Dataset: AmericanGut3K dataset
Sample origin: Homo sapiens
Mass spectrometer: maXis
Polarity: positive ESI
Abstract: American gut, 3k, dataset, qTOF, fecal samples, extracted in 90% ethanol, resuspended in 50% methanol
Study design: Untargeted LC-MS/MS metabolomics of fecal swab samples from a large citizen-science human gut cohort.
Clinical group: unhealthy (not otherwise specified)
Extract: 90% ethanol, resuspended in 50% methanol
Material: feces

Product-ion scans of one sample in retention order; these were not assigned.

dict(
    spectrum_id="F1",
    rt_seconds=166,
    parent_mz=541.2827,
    peaks=[
    (233.0719, 0.011),
    (251.0752, 0.010),
    (349.1852, 0.007),
    (481.2580, 0.007),
    (497.2286, 0.059),
    (523.2729, 0.283),
    (524.2720, 0.067),
    (538.3220, 0.008),
    (539.2583, 0.025),
    (541.2828, 1.000)
]
)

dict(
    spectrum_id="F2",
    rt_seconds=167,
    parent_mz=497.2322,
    peaks=[
    (437.2367, 0.130),
    (438.2421, 0.029),
    (495.2413, 1.000),
    (497.2384, 0.223)
]
)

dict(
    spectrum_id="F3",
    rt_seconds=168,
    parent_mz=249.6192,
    peaks=[
    (139.0505, 0.143),
    (145.0186, 0.167),
    (161.0653, 0.316),
    (163.0311, 0.217),
    (183.0782, 0.438),
    (189.0446, 0.299),
    (205.0905, 0.425),
    (207.0551, 0.370),
    (227.1040, 1.000),
    (233.0686, 0.444)
]
)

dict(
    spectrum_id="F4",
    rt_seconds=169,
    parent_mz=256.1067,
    peaks=[
    (152.0581, 0.062),
    (161.0656, 0.143),
    (163.0267, 0.074),
    (168.0548, 0.092),
    (174.0707, 0.076),
    (183.0776, 0.168),
    (205.0912, 0.161),
    (207.0529, 0.086),
    (227.1032, 0.088),
    (256.1064, 1.000)
]
)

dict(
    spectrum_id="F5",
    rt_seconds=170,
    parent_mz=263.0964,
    peaks=[
    (146.0410, 0.103),
    (168.0558, 0.125),
    (181.0620, 0.102),
    (183.0755, 0.079),
    (203.0756, 0.162),
    (212.0805, 0.119),
    (225.0867, 0.095),
    (234.0923, 0.136),
    (240.0940, 0.072),
    (263.0966, 1.000)
]
)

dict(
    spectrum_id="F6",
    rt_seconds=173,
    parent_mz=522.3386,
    peaks=[
    (89.0592, 0.406),
    (133.0854, 0.448),
    (177.1116, 0.214),
    (221.1384, 0.080),
    (271.1301, 0.047),
    (503.3061, 1.000),
    (504.3093, 0.216),
    (505.3111, 0.059),
    (520.3329, 0.896),
    (522.3373, 0.044)
]
)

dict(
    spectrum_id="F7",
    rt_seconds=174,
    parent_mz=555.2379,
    peaks=[
    (103.0395, 0.020),
    (233.0702, 0.021),
    (251.0812, 0.026),
    (437.2335, 0.019),
    (453.2053, 0.021),
    (495.2426, 0.065),
    (496.2435, 0.021),
    (497.2317, 0.017),
    (553.2458, 0.422),
    (555.2388, 1.000)
]
)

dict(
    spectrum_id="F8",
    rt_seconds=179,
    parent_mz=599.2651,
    peaks=[
    (481.2616, 0.060),
    (482.2650, 0.014),
    (539.2676, 0.172),
    (540.2709, 0.042),
    (597.2728, 1.000)
]
)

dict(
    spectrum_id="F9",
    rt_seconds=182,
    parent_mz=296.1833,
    peaks=[
    (80.0548, 0.139),
    (89.0592, 0.985),
    (102.0672, 0.269),
    (124.0810, 0.183),
    (133.0856, 1.000),
    (146.0943, 0.115),
    (155.0990, 0.310),
    (164.1038, 0.054),
    (177.1122, 0.375),
    (221.1348, 0.061)
]
)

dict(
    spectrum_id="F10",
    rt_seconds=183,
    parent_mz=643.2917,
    peaks=[
    (525.2885, 0.057),
    (526.2914, 0.019),
    (583.2937, 0.188),
    (584.2975, 0.049),
    (585.2999, 0.014),
    (641.2996, 1.000),
    (643.2999, 0.125)
]
)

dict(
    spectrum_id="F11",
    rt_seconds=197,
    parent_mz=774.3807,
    peaks=[
    (657.3668, 0.126),
    (658.3705, 0.039),
    (715.3744, 0.491),
    (716.3768, 0.159),
    (717.3776, 0.035),
    (770.4251, 0.059),
    (771.4311, 0.027),
    (774.3822, 1.000)
]
)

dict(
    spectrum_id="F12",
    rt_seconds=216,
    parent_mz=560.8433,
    peaks=[
    (87.0428, 0.141),
    (89.0595, 0.811),
    (102.0683, 0.127),
    (124.0805, 0.159),
    (133.0857, 1.000),
    (155.0994, 0.198),
    (177.1120, 0.807),
    (199.1260, 0.250),
    (221.1391, 0.338),
    (243.1525, 0.187)
]
)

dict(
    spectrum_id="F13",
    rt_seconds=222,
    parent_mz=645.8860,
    peaks=[
    (89.0589, 0.400),
    (133.0857, 0.534),
    (177.1121, 0.334),
    (634.8908, 0.157),
    (637.3759, 0.343),
    (637.8715, 0.150),
    (638.3764, 0.210),
    (643.4033, 0.324),
    (643.9137, 0.257),
    (645.8841, 1.000)
]
)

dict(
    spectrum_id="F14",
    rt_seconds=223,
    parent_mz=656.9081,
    peaks=[
    (89.0593, 0.938),
    (133.0855, 1.000),
    (177.1125, 0.701),
    (188.1035, 0.216),
    (199.1292, 0.150),
    (210.1171, 0.159),
    (221.1386, 0.334),
    (254.1421, 0.156),
    (655.3574, 0.448),
    (656.9080, 0.158)
]
)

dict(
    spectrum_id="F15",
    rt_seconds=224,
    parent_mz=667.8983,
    peaks=[
    (89.0591, 0.448),
    (133.0856, 0.651),
    (177.1110, 0.284),
    (656.9100, 0.290),
    (657.4012, 0.151),
    (659.3820, 0.247),
    (659.8839, 0.151),
    (665.4229, 0.302),
    (665.9232, 0.329),
    (667.8969, 1.000)
]
)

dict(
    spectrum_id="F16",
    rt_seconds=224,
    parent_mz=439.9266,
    peaks=[
    (89.0595, 0.771),
    (102.0680, 0.258),
    (124.0794, 0.267),
    (133.0858, 1.000),
    (144.0787, 0.224),
    (155.0984, 0.325),
    (166.0906, 0.208),
    (177.1119, 0.566),
    (188.1029, 0.179),
    (221.1385, 0.207)
]
)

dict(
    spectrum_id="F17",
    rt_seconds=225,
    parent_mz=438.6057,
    peaks=[
    (80.0547, 0.169),
    (87.0428, 0.274),
    (89.0593, 0.951),
    (102.0670, 0.171),
    (124.0798, 0.189),
    (133.0850, 1.000),
    (155.0980, 0.287),
    (166.0926, 0.309),
    (177.1104, 0.533),
    (221.1390, 0.226)
]
)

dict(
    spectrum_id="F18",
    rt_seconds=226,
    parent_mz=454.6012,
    peaks=[
    (80.0521, 0.166),
    (89.0588, 0.855),
    (102.0680, 0.229),
    (133.0857, 1.000),
    (144.0752, 0.205),
    (146.0928, 0.233),
    (155.0974, 0.328),
    (177.1122, 0.539),
    (199.1217, 0.195),
    (221.1371, 0.220)
]
)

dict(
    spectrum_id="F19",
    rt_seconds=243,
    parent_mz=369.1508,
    peaks=[
    (149.0903, 0.090),
    (184.1325, 0.084),
    (187.1223, 0.100),
    (231.0997, 0.084),
    (267.1190, 0.116),
    (276.1476, 0.095),
    (309.1332, 0.127),
    (320.8488, 0.103),
    (367.2150, 0.103),
    (369.1480, 1.000)
]
)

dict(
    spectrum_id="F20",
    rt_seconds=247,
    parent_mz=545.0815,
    peaks=[
    (89.0598, 1.000),
    (102.0677, 0.185),
    (124.0804, 0.323),
    (133.0851, 0.822),
    (146.0937, 0.215),
    (155.0983, 0.229),
    (177.1116, 0.528),
    (190.1210, 0.189),
    (199.1287, 0.342),
    (221.1378, 0.243)
]
)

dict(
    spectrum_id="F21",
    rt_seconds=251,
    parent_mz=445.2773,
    peaks=[
    (89.0602, 0.085),
    (121.0727, 0.083),
    (133.0849, 0.090),
    (263.1576, 0.055),
    (283.1807, 0.058),
    (358.1904, 0.064),
    (428.3195, 0.318),
    (429.3234, 0.119),
    (443.2665, 0.064),
    (445.2776, 1.000)
]
)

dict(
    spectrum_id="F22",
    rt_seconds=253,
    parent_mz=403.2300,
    peaks=[
    (105.0685, 0.144),
    (149.0955, 0.104),
    (161.1009, 0.082),
    (165.0968, 0.080),
    (175.1100, 0.076),
    (227.1345, 0.080),
    (315.1654, 0.098),
    (369.9897, 0.076),
    (379.1555, 0.076),
    (403.2309, 1.000)
]
)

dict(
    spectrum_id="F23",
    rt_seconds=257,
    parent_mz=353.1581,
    peaks=[
    (109.0991, 0.083),
    (119.0865, 0.051),
    (120.0817, 0.074),
    (121.1018, 0.062),
    (151.1215, 0.050),
    (229.0655, 0.066),
    (276.1604, 0.061),
    (307.9900, 0.061),
    (335.2124, 0.061),
    (353.1588, 1.000)
]
)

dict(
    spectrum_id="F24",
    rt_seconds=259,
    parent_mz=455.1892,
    peaks=[
    (111.0828, 0.141),
    (133.0862, 0.149),
    (199.1326, 0.116),
    (293.2176, 0.141),
    (348.1737, 0.118),
    (395.1670, 0.207),
    (441.0885, 0.127),
    (453.2351, 0.160),
    (453.3059, 0.143),
    (455.1913, 1.000)
]
)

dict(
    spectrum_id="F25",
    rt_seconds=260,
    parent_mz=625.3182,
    peaks=[
    (245.9379, 0.042),
    (269.9365, 0.037),
    (289.9425, 0.032),
    (290.9300, 0.030),
    (351.9588, 0.031),
    (477.9873, 0.037),
    (540.0077, 0.125),
    (558.0189, 0.035),
    (622.0290, 1.000),
    (623.0322, 0.260)
]
)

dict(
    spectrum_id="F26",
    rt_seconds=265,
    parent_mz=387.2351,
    peaks=[
    (188.1017, 0.027),
    (227.1418, 0.023),
    (317.8957, 0.023),
    (353.2423, 0.037),
    (369.2287, 0.124),
    (371.2592, 0.039),
    (385.1460, 0.035),
    (385.2149, 0.050),
    (385.3471, 0.025),
    (387.2350, 1.000)
]
)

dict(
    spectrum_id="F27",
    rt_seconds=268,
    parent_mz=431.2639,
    peaks=[
    (133.0642, 0.070),
    (133.0860, 0.112),
    (139.0143, 0.066),
    (247.0515, 0.064),
    (309.1549, 0.068),
    (357.1891, 0.075),
    (413.2538, 0.145),
    (415.3519, 0.075),
    (429.2437, 0.147),
    (431.2604, 1.000)
]
)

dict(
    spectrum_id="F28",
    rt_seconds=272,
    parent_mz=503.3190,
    peaks=[
    (124.0807, 0.109),
    (133.0829, 0.083),
    (137.1042, 0.065),
    (144.0897, 0.070),
    (161.1260, 0.061),
    (175.1185, 0.059),
    (177.1117, 0.105),
    (200.1275, 0.062),
    (377.2089, 0.062),
    (503.3173, 1.000)
]
)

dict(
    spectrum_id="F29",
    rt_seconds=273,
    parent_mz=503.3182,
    peaks=[
    (107.0861, 0.083),
    (133.0859, 0.130),
    (159.1166, 0.119),
    (225.1275, 0.079),
    (239.1304, 0.104),
    (249.1049, 0.079),
    (363.1669, 0.077),
    (396.2807, 0.079),
    (414.2639, 0.079),
    (503.3161, 1.000)
]
)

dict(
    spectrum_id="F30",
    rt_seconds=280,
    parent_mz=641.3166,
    peaks=[
    (80.0555, 0.184),
    (89.0591, 0.327),
    (133.0841, 0.339),
    (243.1452, 0.182),
    (274.1563, 0.166),
    (301.1539, 1.000),
    (516.2365, 0.491),
    (583.2639, 0.166),
    (639.2929, 0.265),
    (641.3212, 0.712)
]
)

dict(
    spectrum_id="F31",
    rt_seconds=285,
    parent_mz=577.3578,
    peaks=[
    (89.0604, 0.167),
    (325.2923, 0.133),
    (331.8549, 0.136),
    (365.9807, 0.119),
    (448.9169, 0.143),
    (459.2744, 0.147),
    (505.3378, 0.488),
    (506.3425, 0.447),
    (507.5531, 0.140),
    (577.3508, 1.000)
]
)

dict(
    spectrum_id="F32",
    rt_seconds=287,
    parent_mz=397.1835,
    peaks=[
    (115.0721, 0.094),
    (257.2059, 0.091),
    (277.1439, 0.135),
    (309.1582, 0.084),
    (337.1597, 0.218),
    (341.2067, 0.099),
    (395.1652, 0.086),
    (395.2345, 0.099),
    (395.3224, 0.104),
    (397.1828, 1.000)
]
)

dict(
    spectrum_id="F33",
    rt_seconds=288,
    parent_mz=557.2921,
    peaks=[
    (117.0919, 0.275),
    (131.0689, 0.316),
    (133.0939, 0.173),
    (175.1334, 0.162),
    (177.1112, 0.217),
    (187.0945, 0.132),
    (189.1164, 0.146),
    (555.2765, 0.272),
    (555.3100, 0.333),
    (557.2972, 1.000)
]
)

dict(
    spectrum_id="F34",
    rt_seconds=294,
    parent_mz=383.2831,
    peaks=[
    (127.1150, 0.014),
    (147.1144, 0.012),
    (171.1379, 1.000),
    (172.1413, 0.078),
    (225.0004, 0.013),
    (365.2549, 0.146),
    (366.2603, 0.020),
    (367.2727, 0.013),
    (381.1979, 0.021),
    (381.3044, 0.021)
]
)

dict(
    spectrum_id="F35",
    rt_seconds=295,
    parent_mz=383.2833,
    peaks=[
    (127.1138, 0.021),
    (147.1185, 0.018),
    (171.1378, 1.000),
    (172.1406, 0.099),
    (187.1484, 0.025),
    (205.1601, 0.022),
    (239.1448, 0.025),
    (363.2995, 0.025),
    (365.2523, 0.101),
    (366.2534, 0.037)
]
)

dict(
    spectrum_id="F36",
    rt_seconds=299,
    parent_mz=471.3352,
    peaks=[
    (89.0594, 0.036),
    (133.0850, 0.033),
    (171.1378, 1.000),
    (172.1412, 0.100),
    (177.1110, 0.024),
    (453.3063, 0.152),
    (454.3085, 0.038),
    (469.2083, 0.012),
    (471.3354, 0.039)
]
)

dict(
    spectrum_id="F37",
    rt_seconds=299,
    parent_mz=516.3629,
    peaks=[
    (89.0591, 0.035),
    (133.0856, 0.049),
    (171.1379, 1.000),
    (172.1410, 0.120),
    (177.1120, 0.017),
    (303.2142, 0.017),
    (497.3322, 0.196),
    (498.3364, 0.037),
    (514.3582, 0.242),
    (516.3643, 0.019)
]
)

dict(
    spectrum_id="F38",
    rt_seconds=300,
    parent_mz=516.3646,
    peaks=[
    (89.0598, 0.056),
    (133.0854, 0.078),
    (171.1377, 1.000),
    (172.1413, 0.113),
    (177.1110, 0.033),
    (497.3335, 0.276),
    (498.3345, 0.065),
    (499.3392, 0.018),
    (514.3589, 0.370),
    (516.3644, 0.022)
]
)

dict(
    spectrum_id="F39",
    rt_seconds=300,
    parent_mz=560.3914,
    peaks=[
    (89.0596, 0.060),
    (133.0851, 0.050),
    (171.1377, 1.000),
    (172.1407, 0.110),
    (177.1124, 0.022),
    (541.3572, 0.215),
    (542.3620, 0.056),
    (543.3616, 0.019),
    (558.3846, 0.404),
    (560.3914, 0.028)
]
)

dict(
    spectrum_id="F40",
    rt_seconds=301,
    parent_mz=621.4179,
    peaks=[
    (245.9345, 0.196),
    (351.9597, 0.115),
    (393.9703, 0.137),
    (413.9739, 0.133),
    (455.9860, 0.152),
    (475.9902, 0.160),
    (477.9899, 0.166),
    (540.0076, 0.394),
    (558.0153, 0.175),
    (621.4186, 1.000)
]
)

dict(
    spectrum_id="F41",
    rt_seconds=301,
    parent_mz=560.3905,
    peaks=[
    (89.0590, 0.048),
    (133.0849, 0.047),
    (171.1378, 1.000),
    (172.1414, 0.099),
    (177.1127, 0.018),
    (303.2183, 0.018),
    (541.3576, 0.189),
    (542.3609, 0.034),
    (558.3852, 0.427),
    (560.3942, 0.026)
]
)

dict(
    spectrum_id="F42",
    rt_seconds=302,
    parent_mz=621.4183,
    peaks=[
    (245.9374, 0.145),
    (287.9472, 0.107),
    (289.9406, 0.105),
    (331.9530, 0.135),
    (393.9707, 0.131),
    (475.9892, 0.125),
    (477.9888, 0.146),
    (540.0044, 0.339),
    (558.0150, 0.091),
    (621.4205, 1.000)
]
)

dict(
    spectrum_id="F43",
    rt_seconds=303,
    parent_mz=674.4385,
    peaks=[
    (89.0604, 0.100),
    (133.0877, 0.126),
    (171.1377, 1.000),
    (172.1427, 0.104),
    (177.1105, 0.084),
    (221.1413, 0.028),
    (259.1891, 0.040),
    (303.2153, 0.032),
    (672.3242, 0.028),
    (674.4302, 0.030)
]
)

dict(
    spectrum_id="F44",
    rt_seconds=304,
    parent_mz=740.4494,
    peaks=[
    (87.0452, 0.091),
    (89.0587, 0.227),
    (133.0845, 0.098),
    (168.1066, 0.121),
    (171.1359, 0.086),
    (177.1123, 0.094),
    (585.3616, 0.086),
    (693.2802, 0.086),
    (693.4011, 0.091),
    (740.4495, 1.000)
]
)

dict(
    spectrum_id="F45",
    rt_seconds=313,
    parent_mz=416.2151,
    peaks=[
    (103.0498, 0.033),
    (107.0846, 0.042),
    (116.0607, 0.017),
    (117.0490, 0.025),
    (119.0851, 1.000),
    (120.0895, 0.135),
    (129.0522, 0.026),
    (133.0674, 0.019),
    (135.0785, 0.103),
    (416.2156, 0.045)
]
)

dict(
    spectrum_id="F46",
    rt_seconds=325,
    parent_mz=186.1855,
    peaks=[
    (79.0544, 0.035),
    (104.0632, 0.021),
    (125.0931, 0.023),
    (161.9416, 0.038),
    (161.9650, 0.030),
    (181.9375, 0.038),
    (186.1867, 1.000)
]
)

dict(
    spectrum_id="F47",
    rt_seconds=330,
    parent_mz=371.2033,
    peaks=[
    (107.0830, 0.073),
    (146.1017, 0.055),
    (160.0145, 0.050),
    (177.1279, 0.057),
    (314.2476, 0.044),
    (327.1957, 0.050),
    (346.2162, 0.047),
    (347.2054, 0.059),
    (364.2282, 0.055),
    (371.2026, 1.000)
]
)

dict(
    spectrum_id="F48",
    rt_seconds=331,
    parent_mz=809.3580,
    peaks=[
    (81.0313, 0.107),
    (133.0648, 0.098),
    (159.1189, 0.180),
    (177.1087, 0.101),
    (229.1657, 0.118),
    (509.2480, 0.129),
    (689.3176, 0.175),
    (750.3339, 0.147),
    (751.3515, 0.141),
    (809.3526, 1.000)
]
)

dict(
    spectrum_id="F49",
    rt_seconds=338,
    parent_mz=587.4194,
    peaks=[
    (89.0602, 0.043),
    (133.0847, 0.060),
    (199.1694, 1.000),
    (200.1727, 0.119),
    (201.1726, 0.016),
    (569.3892, 0.120),
    (570.3940, 0.037),
    (584.2762, 0.034),
    (585.2895, 0.014),
    (587.4213, 0.118)
]
)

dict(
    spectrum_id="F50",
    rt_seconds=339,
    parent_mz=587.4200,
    peaks=[
    (89.0596, 0.041),
    (133.0854, 0.051),
    (177.1114, 0.033),
    (199.1690, 1.000),
    (200.1734, 0.115),
    (201.1731, 0.019),
    (569.3892, 0.214),
    (570.3915, 0.070),
    (584.2779, 0.040),
    (587.4208, 0.189)
]
)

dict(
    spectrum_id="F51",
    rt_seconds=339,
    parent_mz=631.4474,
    peaks=[
    (89.0590, 0.053),
    (133.0852, 0.077),
    (177.1118, 0.026),
    (199.1693, 1.000),
    (200.1735, 0.122),
    (221.1408, 0.016),
    (463.2565, 0.017),
    (613.4145, 0.127),
    (614.4180, 0.047),
    (631.4456, 0.147)
]
)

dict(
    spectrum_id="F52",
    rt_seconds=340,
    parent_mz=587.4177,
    peaks=[
    (89.0566, 0.047),
    (133.0865, 0.065),
    (177.1101, 0.037),
    (199.1692, 1.000),
    (200.1735, 0.131),
    (287.1980, 0.028),
    (569.3874, 0.099),
    (570.3953, 0.049),
    (584.2781, 0.069),
    (587.4196, 0.099)
]
)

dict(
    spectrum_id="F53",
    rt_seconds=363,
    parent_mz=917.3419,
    peaks=[
    (145.1019, 0.050),
    (149.0230, 0.161),
    (193.0493, 0.202),
    (199.1455, 0.061),
    (533.1093, 0.073),
    (577.1303, 1.000),
    (578.1416, 0.403),
    (579.1467, 0.058),
    (913.4438, 0.084),
    (915.4443, 0.068)
]
)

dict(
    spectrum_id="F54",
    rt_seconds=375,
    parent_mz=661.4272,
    peaks=[
    (89.0593, 0.181),
    (133.0855, 0.223),
    (177.1119, 0.136),
    (227.2005, 1.000),
    (228.2043, 0.194),
    (641.4471, 0.112),
    (658.4746, 0.449),
    (658.9199, 0.090),
    (659.4216, 0.102),
    (659.4778, 0.201)
]
)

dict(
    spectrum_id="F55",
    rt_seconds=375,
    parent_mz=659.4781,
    peaks=[
    (89.0594, 0.098),
    (133.0856, 0.110),
    (177.1115, 0.057),
    (221.1381, 0.034),
    (227.2006, 1.000),
    (228.2035, 0.153),
    (463.2513, 0.025),
    (641.4480, 0.111),
    (642.4516, 0.035),
    (659.4781, 0.187)
]
)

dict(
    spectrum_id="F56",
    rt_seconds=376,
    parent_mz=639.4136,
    peaks=[
    (89.0589, 0.077),
    (133.0852, 0.113),
    (177.1118, 0.068),
    (221.1387, 0.039),
    (227.2005, 1.000),
    (228.2040, 0.113),
    (265.1648, 0.017),
    (359.2767, 0.020),
    (636.9033, 0.022),
    (637.4081, 0.018)
]
)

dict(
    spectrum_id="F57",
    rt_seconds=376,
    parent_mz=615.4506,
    peaks=[
    (89.0594, 0.082),
    (133.0855, 0.087),
    (177.1123, 0.042),
    (221.1387, 0.024),
    (227.2007, 1.000),
    (228.2041, 0.146),
    (419.2254, 0.021),
    (597.4210, 0.106),
    (598.4243, 0.030),
    (615.4510, 0.120)
]
)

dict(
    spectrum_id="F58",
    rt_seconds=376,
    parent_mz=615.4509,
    peaks=[
    (89.0593, 0.069),
    (133.0859, 0.097),
    (177.1122, 0.063),
    (221.1382, 0.035),
    (227.2006, 1.000),
    (228.2038, 0.146),
    (243.1510, 0.020),
    (597.4212, 0.188),
    (598.4249, 0.054),
    (615.4506, 0.205)
]
)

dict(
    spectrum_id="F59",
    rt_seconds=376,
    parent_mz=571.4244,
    peaks=[
    (89.0596, 0.055),
    (121.0640, 0.018),
    (133.0856, 0.079),
    (177.1122, 0.049),
    (221.1380, 0.019),
    (227.2005, 1.000),
    (228.2038, 0.156),
    (553.3967, 0.145),
    (554.3978, 0.055),
    (571.4241, 0.099)
]
)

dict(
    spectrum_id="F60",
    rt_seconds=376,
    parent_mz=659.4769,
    peaks=[
    (89.0592, 0.081),
    (133.0858, 0.110),
    (177.1116, 0.047),
    (221.1378, 0.031),
    (227.2006, 1.000),
    (228.2043, 0.136),
    (463.2518, 0.017),
    (641.4469, 0.100),
    (642.4530, 0.043),
    (659.4774, 0.171)
]
)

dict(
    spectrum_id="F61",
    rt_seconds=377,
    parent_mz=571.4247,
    peaks=[
    (89.0593, 0.049),
    (133.0854, 0.066),
    (177.1123, 0.039),
    (221.1379, 0.016),
    (227.2005, 1.000),
    (228.2042, 0.158),
    (229.2057, 0.017),
    (553.3950, 0.176),
    (554.3987, 0.052),
    (571.4240, 0.109)
]
)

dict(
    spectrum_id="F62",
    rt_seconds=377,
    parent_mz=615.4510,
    peaks=[
    (89.0594, 0.073),
    (133.0852, 0.076),
    (177.1117, 0.047),
    (221.1379, 0.022),
    (227.2004, 1.000),
    (228.2042, 0.153),
    (419.2223, 0.021),
    (597.4220, 0.151),
    (598.4222, 0.039),
    (615.4508, 0.154)
]
)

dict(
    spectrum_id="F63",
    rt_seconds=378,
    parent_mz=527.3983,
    peaks=[
    (85.1009, 0.014),
    (89.0596, 0.058),
    (133.0856, 0.071),
    (177.1121, 0.042),
    (227.2006, 1.000),
    (228.2044, 0.159),
    (229.2068, 0.016),
    (509.3696, 0.168),
    (510.3727, 0.056),
    (527.3990, 0.060)
]
)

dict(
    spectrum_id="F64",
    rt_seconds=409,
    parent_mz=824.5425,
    peaks=[
    (133.0854, 0.018),
    (255.2300, 0.019),
    (256.2352, 0.022),
    (257.2370, 0.016),
    (595.3250, 0.017),
    (820.5881, 0.023),
    (821.4957, 0.014),
    (821.5901, 0.015),
    (824.5438, 1.000)
]
)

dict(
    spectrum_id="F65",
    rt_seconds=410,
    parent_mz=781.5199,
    peaks=[
    (551.3004, 0.013),
    (779.5140, 1.000),
    (781.5208, 0.101)
]
)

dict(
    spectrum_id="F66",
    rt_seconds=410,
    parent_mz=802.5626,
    peaks=[
    (89.0594, 0.096),
    (133.0839, 0.093),
    (177.1098, 0.039),
    (221.1360, 0.032),
    (255.2317, 1.000),
    (256.2357, 0.172),
    (799.5211, 0.079),
    (800.4824, 0.035),
    (800.5175, 0.035),
    (802.5645, 0.072)
]
)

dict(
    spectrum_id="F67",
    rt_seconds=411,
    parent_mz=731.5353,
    peaks=[
    (89.0593, 0.054),
    (133.0853, 0.050),
    (177.1112, 0.040),
    (255.2320, 1.000),
    (256.2352, 0.172),
    (611.3773, 0.030),
    (671.4031, 0.049),
    (713.5074, 0.120),
    (714.5106, 0.049),
    (731.5342, 0.322)
]
)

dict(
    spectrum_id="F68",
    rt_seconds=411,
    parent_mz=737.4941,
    peaks=[
    (507.2778, 0.011),
    (735.4877, 1.000),
    (737.4951, 0.109)
]
)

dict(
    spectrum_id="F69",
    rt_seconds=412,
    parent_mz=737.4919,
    peaks=[
    (507.2761, 0.012),
    (735.4879, 1.000),
    (737.4929, 0.105)
]
)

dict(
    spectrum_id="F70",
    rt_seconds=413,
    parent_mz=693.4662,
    peaks=[
    (691.4608, 1.000),
    (693.4665, 0.102)
]
)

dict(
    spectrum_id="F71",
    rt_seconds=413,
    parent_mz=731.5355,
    peaks=[
    (89.0596, 0.049),
    (133.0848, 0.065),
    (255.2311, 1.000),
    (256.2362, 0.155),
    (311.2728, 0.062),
    (431.3155, 0.040),
    (551.3531, 0.035),
    (671.4042, 0.045),
    (713.5061, 0.077),
    (731.5367, 0.182)
]
)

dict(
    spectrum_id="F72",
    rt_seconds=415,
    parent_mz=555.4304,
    peaks=[
    (89.0598, 0.021),
    (133.0862, 0.028),
    (177.1135, 0.014),
    (255.2320, 1.000),
    (256.2344, 0.178),
    (257.2356, 0.017),
    (537.3990, 0.124),
    (538.4041, 0.041),
    (553.3419, 0.029),
    (555.4289, 0.074)
]
)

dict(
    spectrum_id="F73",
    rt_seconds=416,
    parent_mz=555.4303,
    peaks=[
    (89.0590, 0.028),
    (133.0870, 0.041),
    (177.1121, 0.030),
    (255.2321, 1.000),
    (256.2356, 0.181),
    (257.2379, 0.024),
    (537.3990, 0.245),
    (538.4030, 0.072),
    (553.3323, 0.040),
    (555.4308, 0.109)
]
)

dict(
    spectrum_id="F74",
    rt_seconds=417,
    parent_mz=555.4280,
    peaks=[
    (89.0597, 0.032),
    (133.0848, 0.032),
    (255.2314, 1.000),
    (256.2340, 0.160),
    (259.2390, 0.014),
    (493.3137, 0.026),
    (537.4006, 0.177),
    (538.4037, 0.064),
    (553.3311, 0.070),
    (555.4312, 0.067)
]
)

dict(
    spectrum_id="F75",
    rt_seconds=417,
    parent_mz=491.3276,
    peaks=[
    (133.0867, 0.032),
    (135.1145, 0.025),
    (233.2257, 0.032),
    (255.2311, 1.000),
    (256.2344, 0.112),
    (353.2688, 0.026),
    (375.2482, 0.030),
    (413.2913, 0.035),
    (435.2745, 0.042),
    (491.3302, 0.379)
]
)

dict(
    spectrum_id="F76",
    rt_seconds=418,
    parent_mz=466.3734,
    peaks=[
    (93.0691, 0.013),
    (121.1021, 0.012),
    (133.0896, 0.014),
    (134.0904, 0.017),
    (223.0645, 0.019),
    (255.2315, 1.000),
    (256.2347, 0.233),
    (407.2755, 0.015),
    (449.3425, 0.102),
    (450.3448, 0.025)
]
)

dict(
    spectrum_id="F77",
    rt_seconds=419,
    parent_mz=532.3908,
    peaks=[
    (99.0795, 0.081),
    (115.0743, 0.073),
    (117.0903, 1.000),
    (118.0941, 0.061),
    (146.1111, 0.155),
    (175.1324, 0.592),
    (204.1535, 0.072),
    (233.1742, 0.218),
    (529.3365, 0.090),
    (530.3444, 0.058)
]
)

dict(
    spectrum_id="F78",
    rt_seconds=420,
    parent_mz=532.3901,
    peaks=[
    (99.0798, 0.070),
    (115.0747, 0.123),
    (117.0903, 1.000),
    (118.0949, 0.064),
    (146.1110, 0.137),
    (175.1328, 0.527),
    (204.1561, 0.145),
    (233.1736, 0.254),
    (529.3348, 0.161),
    (530.3509, 0.101)
]
)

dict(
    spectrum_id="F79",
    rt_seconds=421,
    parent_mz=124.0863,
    peaks=[
    (97.0739, 0.047),
    (124.0862, 1.000)
]
)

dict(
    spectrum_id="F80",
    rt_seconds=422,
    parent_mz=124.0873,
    peaks=[
    (123.0856, 0.121),
    (124.0402, 0.163),
    (124.0855, 1.000)
]
)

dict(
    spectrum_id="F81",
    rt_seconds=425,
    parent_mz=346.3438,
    peaks=[
    (122.0802, 0.600),
    (131.0888, 0.543),
    (171.1181, 0.514),
    (185.2060, 0.972),
    (199.1279, 1.000),
    (203.1698, 0.829),
    (298.2985, 0.543),
    (298.3311, 0.772),
    (303.1222, 0.886),
    (344.3157, 0.543)
]
)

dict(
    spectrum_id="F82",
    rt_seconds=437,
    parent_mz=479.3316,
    peaks=[
    (85.0996, 0.125),
    (89.0581, 0.174),
    (124.0825, 0.120),
    (142.0883, 0.103),
    (205.1207, 0.103),
    (283.2592, 0.095),
    (288.1895, 0.127),
    (389.9449, 0.105),
    (477.3212, 0.152),
    (479.3337, 1.000)
]
)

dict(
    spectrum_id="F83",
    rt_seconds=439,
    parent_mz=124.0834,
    peaks=[
    (95.0800, 0.053),
    (124.0871, 1.000)
]
)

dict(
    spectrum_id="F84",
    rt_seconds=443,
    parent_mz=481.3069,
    peaks=[
    (83.0839, 0.061),
    (133.0845, 0.175),
    (157.0930, 0.066),
    (217.1553, 0.066),
    (239.8538, 0.070),
    (283.0251, 0.066),
    (283.2627, 0.625),
    (285.2729, 0.085),
    (478.3353, 0.063),
    (481.3089, 1.000)
]
)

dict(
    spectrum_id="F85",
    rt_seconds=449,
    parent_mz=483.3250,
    peaks=[
    (123.0815, 0.115),
    (133.0825, 0.278),
    (155.0938, 0.111),
    (223.1752, 0.125),
    (309.2728, 0.212),
    (310.2846, 0.139),
    (336.2936, 0.115),
    (336.3251, 1.000),
    (337.3300, 0.156),
    (393.2039, 0.128)
]
)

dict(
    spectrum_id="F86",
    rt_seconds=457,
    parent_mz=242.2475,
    peaks=[
    (83.0857, 0.566),
    (85.1002, 1.000),
    (95.0873, 0.585),
    (111.1160, 0.415),
    (198.0184, 0.641),
    (198.1721, 0.359)
]
)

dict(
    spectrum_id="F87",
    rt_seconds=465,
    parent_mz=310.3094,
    peaks=[
    (97.1031, 0.069),
    (173.0641, 0.086),
    (184.2126, 0.061),
    (199.1118, 0.074),
    (212.2375, 0.069),
    (239.1464, 0.064),
    (253.1873, 0.064),
    (264.2348, 0.066),
    (268.3020, 0.499),
    (310.3067, 1.000)
]
)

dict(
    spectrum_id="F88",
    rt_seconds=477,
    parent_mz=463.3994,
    peaks=[
    (89.0572, 0.451),
    (133.0838, 0.320),
    (188.1464, 0.168),
    (197.2265, 0.160),
    (243.0796, 0.168),
    (255.2242, 0.148),
    (264.2764, 0.180),
    (405.2957, 0.312),
    (406.3111, 0.156),
    (463.3943, 1.000)
]
)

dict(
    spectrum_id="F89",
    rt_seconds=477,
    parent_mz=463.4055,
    peaks=[
    (122.0523, 0.420),
    (123.1198, 0.469),
    (152.1534, 0.444),
    (165.1700, 0.444),
    (227.0221, 0.494),
    (239.1535, 0.494),
    (263.2761, 1.000),
    (311.2917, 0.580),
    (314.7443, 0.395),
    (405.2861, 0.580)
]
)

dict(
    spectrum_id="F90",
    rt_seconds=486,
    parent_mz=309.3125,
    peaks=[
    (85.1013, 1.000),
    (89.0587, 0.697),
    (95.0869, 0.758),
    (97.0999, 0.939),
    (99.1189, 0.758),
    (109.0956, 0.939),
    (141.0927, 0.727),
    (145.0984, 0.697),
    (157.0983, 0.939),
    (221.2282, 0.848)
]
)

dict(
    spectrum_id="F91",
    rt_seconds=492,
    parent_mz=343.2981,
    peaks=[
    (110.0991, 0.649),
    (157.1025, 1.000),
    (159.1199, 0.456),
    (173.0959, 0.649),
    (258.0635, 0.421),
    (288.2511, 0.404),
    (301.2536, 0.439),
    (315.2685, 0.351),
    (341.1925, 0.368),
    (341.2522, 0.860)
]
)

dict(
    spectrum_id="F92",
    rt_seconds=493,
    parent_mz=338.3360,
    peaks=[
    (87.0409, 0.021),
    (123.1151, 0.019),
    (142.1592, 0.033),
    (194.1036, 0.019),
    (256.2643, 0.028),
    (257.2729, 0.026),
    (298.2664, 0.023),
    (298.3114, 1.000),
    (299.3145, 0.240),
    (300.3260, 0.020)
]
)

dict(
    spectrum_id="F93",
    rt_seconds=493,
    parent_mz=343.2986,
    peaks=[
    (157.1003, 0.138),
    (158.1042, 0.065),
    (159.0815, 0.063),
    (174.1043, 0.117),
    (197.1340, 0.107),
    (300.3199, 0.073),
    (325.2505, 0.091),
    (327.2814, 0.099),
    (341.3023, 0.107),
    (343.2985, 1.000)
]
)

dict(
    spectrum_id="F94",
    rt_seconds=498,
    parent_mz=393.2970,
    peaks=[
    (119.0787, 0.060),
    (121.1004, 0.060),
    (151.1490, 0.099),
    (165.0748, 0.058),
    (187.1426, 0.066),
    (199.1762, 0.053),
    (232.1136, 0.081),
    (341.3450, 0.061),
    (391.3006, 0.235),
    (393.3021, 1.000)
]
)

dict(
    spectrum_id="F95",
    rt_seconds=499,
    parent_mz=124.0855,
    peaks=[
    (83.0603, 0.075),
    (124.0866, 1.000)
]
)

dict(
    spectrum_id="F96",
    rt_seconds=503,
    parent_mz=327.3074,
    peaks=[
    (89.0618, 0.066),
    (131.0860, 0.085),
    (141.0732, 0.072),
    (173.1409, 0.076),
    (187.1502, 0.170),
    (201.1670, 0.133),
    (215.1767, 0.191),
    (284.2960, 1.000),
    (285.2984, 0.136),
    (327.3080, 0.263)
]
)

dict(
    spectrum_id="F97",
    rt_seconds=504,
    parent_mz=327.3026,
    peaks=[
    (131.0834, 0.028),
    (141.0642, 0.029),
    (145.1026, 0.078),
    (159.1153, 0.048),
    (173.1335, 0.058),
    (199.1559, 0.029),
    (216.1875, 0.029),
    (257.2253, 0.068),
    (284.2942, 1.000),
    (285.2937, 0.229)
]
)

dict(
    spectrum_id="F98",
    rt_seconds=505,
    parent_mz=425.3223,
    peaks=[
    (85.0978, 0.076),
    (107.0842, 0.100),
    (221.1601, 0.119),
    (241.1955, 0.111),
    (259.2268, 0.068),
    (267.1692, 0.070),
    (288.0044, 0.086),
    (407.3292, 0.089),
    (423.3446, 0.092),
    (425.3224, 1.000)
]
)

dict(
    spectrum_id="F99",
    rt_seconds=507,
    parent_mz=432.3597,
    peaks=[
    (98.9844, 0.419),
    (135.0813, 0.106),
    (151.0802, 0.160),
    (164.0842, 0.245),
    (165.0893, 0.079),
    (189.0910, 0.185),
    (191.1073, 1.000),
    (192.1125, 0.089),
    (430.3777, 0.087),
    (432.3556, 0.266)
]
)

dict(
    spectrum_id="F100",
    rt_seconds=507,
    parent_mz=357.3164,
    peaks=[
    (123.0860, 0.067),
    (201.1258, 0.133),
    (202.1309, 0.069),
    (271.1526, 0.097),
    (286.0116, 0.067),
    (314.2555, 0.069),
    (331.2613, 0.075),
    (341.3133, 0.078),
    (355.2907, 0.111),
    (357.3184, 1.000)
]
)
